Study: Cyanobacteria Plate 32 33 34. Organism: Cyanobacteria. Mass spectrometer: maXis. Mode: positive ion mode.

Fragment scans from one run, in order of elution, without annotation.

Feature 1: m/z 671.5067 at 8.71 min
```
671.5070 | 100
669.4109 | 1
668.4858 | 1
337.1069 | 1
186.1136 | 1
159.1214 | 1
137.0968 | 1
```

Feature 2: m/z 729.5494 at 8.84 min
```
729.5487 | 100
327.2232 | 2
```

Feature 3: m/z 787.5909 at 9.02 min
```
787.5906 | 100
755.4838 | 2
701.4383 | 3
629.3552 | 3
342.2713 | 3
287.1823 | 2
215.1230 | 4
201.1121 | 3
129.0541 | 5
```

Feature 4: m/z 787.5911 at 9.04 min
```
787.5904 | 100
785.4734 | 2
755.4901 | 2
629.3467 | 2
341.2718 | 5
216.1264 | 2
215.1266 | 3
129.0555 | 4
```

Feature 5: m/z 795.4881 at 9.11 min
```
795.4885 | 100
774.5234 | 1
709.4135 | 1
670.3439 | 1
669.3497 | 1
563.3525 | 1
525.2899 | 1
523.2874 | 1
495.2942 | 1
456.2378 | 1
455.2261 | 2
129.0564 | 1
```

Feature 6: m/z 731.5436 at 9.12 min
```
731.5482 | 20
729.6422 | 7
729.5500 | 47
715.5241 | 8
714.5100 | 14
277.2170 | 5
234.1960 | 6
201.1652 | 11
200.1649 | 100
199.9512 | 7
156.1376 | 11
```

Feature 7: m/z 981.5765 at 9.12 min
```
981.5797 | 100
255.1985 | 5
```

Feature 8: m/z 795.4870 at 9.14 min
```
795.4877 | 100
792.5286 | 1
791.5731 | 1
709.4102 | 1
563.3442 | 1
523.2855 | 1
469.2452 | 1
456.2188 | 1
455.2389 | 1
416.2334 | 1
342.2651 | 2
129.0555 | 1
111.0459 | 1
```

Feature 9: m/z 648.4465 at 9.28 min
```
648.4464 | 100
645.5979 | 5
645.4576 | 4
628.4698 | 4
337.1090 | 12
201.1716 | 6
200.1648 | 9
```

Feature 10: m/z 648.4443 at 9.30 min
```
648.4448 | 100
475.2954 | 2
414.2464 | 2
399.2523 | 2
338.1094 | 2
337.1025 | 4
201.1698 | 2
```

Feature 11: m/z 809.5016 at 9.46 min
```
809.5013 | 100
535.4807 | 2
509.3117 | 2
430.2404 | 2
341.2660 | 3
301.2075 | 2
277.1795 | 9
234.1557 | 3
233.1557 | 11
```

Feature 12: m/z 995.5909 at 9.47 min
```
995.5911 | 100
```

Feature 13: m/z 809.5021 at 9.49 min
```
809.4997 | 100
807.5946 | 4
807.4999 | 3
538.3051 | 3
233.1543 | 8
```

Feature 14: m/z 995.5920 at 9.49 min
```
995.5910 | 100
991.6346 | 4
```

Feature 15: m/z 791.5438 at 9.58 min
```
791.5455 | 10
789.5002 | 3
788.5213 | 4
607.3898 | 3
581.3716 | 4
218.1374 | 7
217.1445 | 15
216.1416 | 100
197.1152 | 3
160.0782 | 5
```

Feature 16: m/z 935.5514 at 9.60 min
```
935.5549 | 45
832.5408 | 4
831.5215 | 4
695.2970 | 7
694.2894 | 14
693.2934 | 26
676.2867 | 3
650.3163 | 3
608.2593 | 12
607.2535 | 17
606.2769 | 10
580.2606 | 3
579.2672 | 5
565.2411 | 4
563.2673 | 3
551.2490 | 3
548.2345 | 5
547.2292 | 3
538.2565 | 6
536.2390 | 3
522.2593 | 3
521.2502 | 4
520.2482 | 8
505.2492 | 8
504.2461 | 25
503.2440 | 100
477.2619 | 3
476.2537 | 6
```

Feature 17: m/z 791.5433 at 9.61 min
```
791.5494 | 14
218.1390 | 8
217.1428 | 15
216.1424 | 100
```

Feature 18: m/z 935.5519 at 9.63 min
```
935.5526 | 50
832.5389 | 3
831.5458 | 4
695.3064 | 6
694.2952 | 15
693.2898 | 36
649.2986 | 4
625.2549 | 5
609.2752 | 4
608.2612 | 10
607.2546 | 23
607.1810 | 4
606.2817 | 5
589.2581 | 3
580.2541 | 3
579.2587 | 5
563.2701 | 3
538.2445 | 3
536.2811 | 4
534.2645 | 4
521.2482 | 5
520.2493 | 13
505.2458 | 12
504.3254 | 3
504.2465 | 39
503.2443 | 100
492.2549 | 3
492.2143 | 7
```

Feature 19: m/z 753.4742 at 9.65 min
```
753.4766 | 100
751.4622 | 7
750.5082 | 9
749.5331 | 5
564.3557 | 18
563.3541 | 24
538.3488 | 9
537.4349 | 6
537.3377 | 22
365.1297 | 6
218.1374 | 23
217.1427 | 17
216.1433 | 24
```

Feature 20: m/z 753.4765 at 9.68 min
```
753.4774 | 100
751.4445 | 7
749.5178 | 9
564.3580 | 12
563.3568 | 30
538.3433 | 19
537.3396 | 35
329.2436 | 8
218.1383 | 16
217.1479 | 19
216.1418 | 26
```

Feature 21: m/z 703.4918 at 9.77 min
```
703.4941 | 11
519.3400 | 5
218.1368 | 8
217.1478 | 12
216.1415 | 100
```

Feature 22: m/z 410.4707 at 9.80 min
```
410.4718 | 100
301.1417 | 11
```

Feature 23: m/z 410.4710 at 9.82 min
```
410.4711 | 100
```

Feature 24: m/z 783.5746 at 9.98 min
```
431.2795 | 2
415.2738 | 3
414.2715 | 7
413.2659 | 57
395.3056 | 4
394.3009 | 30
393.2972 | 100
301.1399 | 10
281.1699 | 4
```

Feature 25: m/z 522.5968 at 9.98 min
```
522.5976 | 100
270.3126 | 4
```

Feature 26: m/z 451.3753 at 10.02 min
```
451.3767 | 24
414.2743 | 10
413.2650 | 100
141.0502 | 5
```

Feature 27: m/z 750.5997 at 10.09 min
```
495.2956 | 4
415.2745 | 6
414.2671 | 35
413.2669 | 100
365.1399 | 4
361.3335 | 3
360.3210 | 5
301.1400 | 12
201.1611 | 4
```

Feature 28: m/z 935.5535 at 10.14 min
```
935.5530 | 76
832.5488 | 2
831.5336 | 2
695.2962 | 3
694.2928 | 17
693.2916 | 36
675.2794 | 3
649.2929 | 3
634.2572 | 3
609.2650 | 4
608.2559 | 16
607.2547 | 20
606.2850 | 7
589.2863 | 2
589.2404 | 3
579.2542 | 9
563.2623 | 3
548.2390 | 3
547.2333 | 8
534.2252 | 4
522.2600 | 3
521.2551 | 6
520.2494 | 8
505.2511 | 12
504.2473 | 42
503.2451 | 100
502.2374 | 2
476.2569 | 2
```

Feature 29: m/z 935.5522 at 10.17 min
```
935.5530 | 74
763.3541 | 2
696.3205 | 3
695.2958 | 4
694.2950 | 15
693.2905 | 36
676.2685 | 3
609.2578 | 4
608.2579 | 13
607.4103 | 2
607.2578 | 16
606.2828 | 8
580.2566 | 2
548.2344 | 4
547.2303 | 4
538.2500 | 2
534.2487 | 3
521.2496 | 4
520.2497 | 7
505.2509 | 5
504.2466 | 27
503.3098 | 2
503.2445 | 100
492.2620 | 3
492.2145 | 4
477.2587 | 3
476.2603 | 7
465.2282 | 3
```

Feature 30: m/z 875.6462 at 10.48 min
```
478.3138 | 7
477.3060 | 27
423.3391 | 11
422.3308 | 28
421.3297 | 100
337.1519 | 12
```

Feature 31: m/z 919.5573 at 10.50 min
```
919.5567 | 100
902.5432 | 4
901.5493 | 8
876.5754 | 4
875.5674 | 5
833.5498 | 9
832.5540 | 11
678.2969 | 7
677.2939 | 14
660.2797 | 3
659.2824 | 8
593.2616 | 8
592.2656 | 18
591.2581 | 58
575.2778 | 4
563.2652 | 4
559.2334 | 7
545.2549 | 5
532.2475 | 3
531.2335 | 12
515.2468 | 8
504.2494 | 7
503.2466 | 12
492.2109 | 6
480.2505 | 4
477.2646 | 4
476.2538 | 7
465.2324 | 4
```

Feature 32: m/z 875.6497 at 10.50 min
```
599.2490 | 4
478.3152 | 4
477.3100 | 32
423.3326 | 4
422.3320 | 18
421.3293 | 100
338.1574 | 4
337.1530 | 16
```

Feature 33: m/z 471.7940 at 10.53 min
```
469.3767 | 9
469.3387 | 4
455.3289 | 6
315.1723 | 12
254.1003 | 12
240.0817 | 8
193.0257 | 7
177.0292 | 4
176.0181 | 12
175.0151 | 100
```

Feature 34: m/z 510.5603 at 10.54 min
```
510.5599 | 100
508.5791 | 17
508.5426 | 11
492.5489 | 10
489.8011 | 10
453.7863 | 5
301.8079 | 8
286.3042 | 7
282.3157 | 8
255.2952 | 7
254.2893 | 10
208.8873 | 9
175.0154 | 12
```

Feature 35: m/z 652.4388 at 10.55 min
```
422.3302 | 10
421.3288 | 28
337.1094 | 6
255.1039 | 15
254.0991 | 100
199.1047 | 5
195.0826 | 5
194.0820 | 6
173.0984 | 14
172.0965 | 50
```

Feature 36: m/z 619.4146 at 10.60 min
```
619.4188 | 100
617.4845 | 18
600.4517 | 16
599.4426 | 41
496.2989 | 28
495.2923 | 95
478.3087 | 28
477.3108 | 21
421.3297 | 16
349.2308 | 17
327.2558 | 29
167.0409 | 24
166.0985 | 35
165.1141 | 23
162.1042 | 18
148.0884 | 16
124.0876 | 37
```

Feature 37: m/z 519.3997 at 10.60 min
```
519.3995 | 10
517.2900 | 2
479.3164 | 10
478.3126 | 50
477.3104 | 100
441.2949 | 2
383.2538 | 2
338.1658 | 2
337.1542 | 8
291.1921 | 2
196.9964 | 4
```

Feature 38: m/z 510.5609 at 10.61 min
```
510.5587 | 100
508.5776 | 16
441.2954 | 11
315.1709 | 7
283.3200 | 11
268.1125 | 6
258.2776 | 8
256.2614 | 9
254.2853 | 15
175.0130 | 22
```

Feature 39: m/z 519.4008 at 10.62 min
```
519.3998 | 10
479.3145 | 6
478.3123 | 28
477.3110 | 100
441.3070 | 4
421.3297 | 3
337.1535 | 5
196.9986 | 4
```

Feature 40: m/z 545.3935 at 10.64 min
```
545.3930 | 100
530.4756 | 3
502.4944 | 4
478.3159 | 4
477.3103 | 5
406.2367 | 7
405.2347 | 25
267.0762 | 3
266.0829 | 6
265.0818 | 61
247.0751 | 4
186.1191 | 5
185.1139 | 38
```

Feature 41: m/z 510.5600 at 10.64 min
```
510.5622 | 100
508.5811 | 19
496.4572 | 5
493.5439 | 8
492.5524 | 6
489.8054 | 5
471.7927 | 6
442.3016 | 6
441.2990 | 5
354.8136 | 6
315.1695 | 6
283.3225 | 8
254.2871 | 7
175.0159 | 10
```

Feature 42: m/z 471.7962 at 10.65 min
```
455.3262 | 10
315.1707 | 19
193.0276 | 7
176.0166 | 11
175.0151 | 100
```

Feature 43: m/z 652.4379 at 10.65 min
```
649.4777 | 7
422.3289 | 7
421.3257 | 27
255.1042 | 9
254.0987 | 100
194.0764 | 6
186.1132 | 10
172.0966 | 60
```

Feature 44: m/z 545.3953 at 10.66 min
```
545.3966 | 100
543.3979 | 4
477.3128 | 7
406.2412 | 6
405.2380 | 33
291.1895 | 2
266.0836 | 8
265.0819 | 79
247.0714 | 4
191.0073 | 3
186.1167 | 3
185.1153 | 40
146.9849 | 4
```

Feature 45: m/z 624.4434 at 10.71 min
```
624.4444 | 2
622.4379 | 61
621.4347 | 100
496.2967 | 2
495.2935 | 7
```

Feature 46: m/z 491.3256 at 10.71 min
```
491.3256 | 85
489.7970 | 29
453.7826 | 27
421.3319 | 100
329.2232 | 39
254.0918 | 29
```

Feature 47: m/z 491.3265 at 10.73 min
```
491.3219 | 100
489.8143 | 17
487.8163 | 23
422.3374 | 17
421.3299 | 59
270.3160 | 17
252.8717 | 24
196.9990 | 24
136.9991 | 17
```

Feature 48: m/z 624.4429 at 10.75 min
```
624.4410 | 2
622.4379 | 79
621.4352 | 100
496.2966 | 2
495.2939 | 4
```

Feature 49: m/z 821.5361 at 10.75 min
```
821.5406 | 29
550.4954 | 2
549.4858 | 2
423.3337 | 6
422.3321 | 26
421.3285 | 100
172.0975 | 2
```

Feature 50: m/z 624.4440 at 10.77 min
```
624.4426 | 3
622.4386 | 65
621.4357 | 100
496.2962 | 3
495.2925 | 6
```

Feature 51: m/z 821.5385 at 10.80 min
```
821.5393 | 91
819.5295 | 6
621.4357 | 4
549.3434 | 4
548.4719 | 5
495.2965 | 5
423.3322 | 6
422.3340 | 26
421.3295 | 100
366.1374 | 3
365.1398 | 6
```
